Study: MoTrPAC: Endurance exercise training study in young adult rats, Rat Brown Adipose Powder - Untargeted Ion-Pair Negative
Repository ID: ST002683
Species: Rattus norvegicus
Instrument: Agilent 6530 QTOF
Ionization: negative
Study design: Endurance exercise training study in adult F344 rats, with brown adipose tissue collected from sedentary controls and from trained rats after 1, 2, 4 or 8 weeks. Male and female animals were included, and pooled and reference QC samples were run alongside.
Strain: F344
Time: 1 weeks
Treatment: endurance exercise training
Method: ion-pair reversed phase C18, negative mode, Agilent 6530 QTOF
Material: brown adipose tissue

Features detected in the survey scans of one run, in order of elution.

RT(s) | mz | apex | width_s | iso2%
875 | 1043.995 | 2.3e3 | 9 | -
875 | 554.286 | 2.2e3 | 13 | -
876 | 974.257 | 4.5e3 | 8 | -
876 | 906.987 | 2.3e3 | 14 | -
876 | 62.984 | 2.2e3 | 10 | -
876 | 1122.000 | 2.2e3 | 7 | -
876 | 1031.992 | 2.1e3 | 5 | -
876 | 1081.994 | 2.0e3 | 7 | -
876 | 1115.999 | 2.0e3 | 9 | -
877 | 227.196 | 1.0e4 | 6 | -
877 | 505.331 | 8.9e3 | 7 | -
877 | 809.574 | 5.4e3 | 18 | -
877 | 688.203 | 4.9e3 | 5 | -
877 | 773.180 | 3.1e3 | 5 | -
877 | 822.011 | 2.8e3 | 10 | -
877 | 527.312 | 2.8e3 | 5 | -
877 | 937.379 | 2.5e3 | 5 | -
877 | 449.104 | 2.5e3 | 10 | -
877 | 1194.010 | 2.4e3 | 10 | -
877 | 602.317 | 2.0e3 | 6 | -
877 | 1022.352 | 2.0e3 | 6 | -
877 | 498.279 | 2.0e3 | 7 | -
877 | 1090.989 | 2.0e3 | 7 | -
878 | 518.254 | 8.9e3 | 5 | -
878 | 293.171 | 5.7e3 | 7 | -
878 | 990.965 | 5.4e3 | 11 | -
878 | 767.430 | 4.6e3 | 5 | -
878 | 844.925 | 3.8e3 | 4 | -
878 | 754.502 | 3.6e3 | 7 | -
878 | 825.537 | 2.9e3 | 6 | -
878 | 1144.007 | 2.2e3 | 9 | -
878 | 395.140 | 2.2e3 | 9 | -
879 | 611.362 | 7.8e3 | 6 | -
879 | 557.412 | 6.7e3 | 6 | -
879 | 363.177 | 4.6e3 | 5 | -
879 | 323.158 | 4.5e3 | 9 | -
879 | 546.289 | 3.2e3 | 7 | -
879 | 737.040 | 3.2e3 | 8 | -
880 | 985.210 | 7.2e3 | 7 | -
880 | 905.987 | 7.1e3 | 10 | -
880 | 789.225 | 3.1e3 | 4 | -
880 | 705.251 | 2.9e3 | 4 | -
880 | 953.423 | 2.3e3 | 4 | -
880 | 472.327 | 2.1e3 | 5 | -
881 | 821.014 | 9.9e3 | 8 | -
881 | 646.314 | 9.6e3 | 6 | -
881 | 1065.441 | 2.6e3 | 4 | -
882 | 732.287 | 3.1e3 | 6 | -
883 | 1022.287 | 2.0e3 | 10 | -
884 | 540.314 | 8.8e3 | 5 | -
884 | 441.253 | 7.8e3 | 5 | -
884 | 496.311 | 5.6e3 | 18 | -
884 | 953.444 | 3.9e3 | 4 | -
884 | 562.296 | 3.8e3 | 5 | -
884 | 474.345 | 3.5e3 | 5 | -
884 | 570.328 | 2.6e3 | 5 | -
884 | 907.015 | 2.1e3 | 5 | -
885 | 874.221 | 9.4e3 | 5 | -
885 | 571.854 | 7.4e3 | 9 | -
885 | 959.200 | 6.9e3 | 5 | -
885 | 567.354 | 6.1e3 | 5 | -
885 | 485.275 | 4.6e3 | 7 | -
885 | 579.307 | 4.6e3 | 5 | -
885 | 1044.177 | 4.1e3 | 5 | -
885 | 701.289 | 3.1e3 | 5 | -
885 | 472.338 | 2.1e3 | 13 | -
885 | 1038.020 | 2.0e3 | 11 | -
886 | 1046.342 | 2.8e3 | 7 | -
887 | 680.267 | 9.0e3 | 6 | -
887 | 656.831 | 5.8e3 | 9 | -
887 | 253.218 | 5.2e3 | 8 | -
887 | 826.787 | 4.7e3 | 9 | -
887 | 741.809 | 4.7e3 | 9 | -
887 | 799.215 | 3.1e3 | 5 | -
887 | 911.764 | 3.0e3 | 8 | -
887 | 996.742 | 2.7e3 | 8 | -
887 | 546.300 | 2.4e3 | 8 | -
887 | 1081.719 | 2.3e3 | 5 | -
888 | 920.026 | 4.9e3 | 13 | -
888 | 714.242 | 3.9e3 | 6 | -
888 | 829.297 | 2.6e3 | 13 | -
891 | 450.263 | 6.3e3 | 7 | -
891 | 531.275 | 5.8e3 | 6 | -
891 | 497.139 | 2.6e3 | 9 | -
891 | 337.185 | 2.2e3 | 10 | -
891 | 659.344 | 2.0e3 | 15 | -
892 | 557.385 | 8.6e3 | 5 | -
892 | 653.301 | 7.0e3 | 7 | -
892 | 407.187 | 6.9e3 | 12 | -
892 | 552.331 | 6.8e3 | 6 | -
892 | 520.269 | 6.5e3 | 9 | -
892 | 673.357 | 6.0e3 | 10 | 21
892 | 758.335 | 4.5e3 | 10 | -
892 | 755.211 | 4.2e3 | 6 | -
892 | 843.312 | 4.0e3 | 10 | -
892 | 645.310 | 4.0e3 | 7 | -
892 | 556.308 | 3.4e3 | 7 | -
892 | 1005.006 | 3.3e3 | 13 | -
892 | 652.379 | 3.2e3 | 10 | -
892 | 928.290 | 3.0e3 | 10 | -
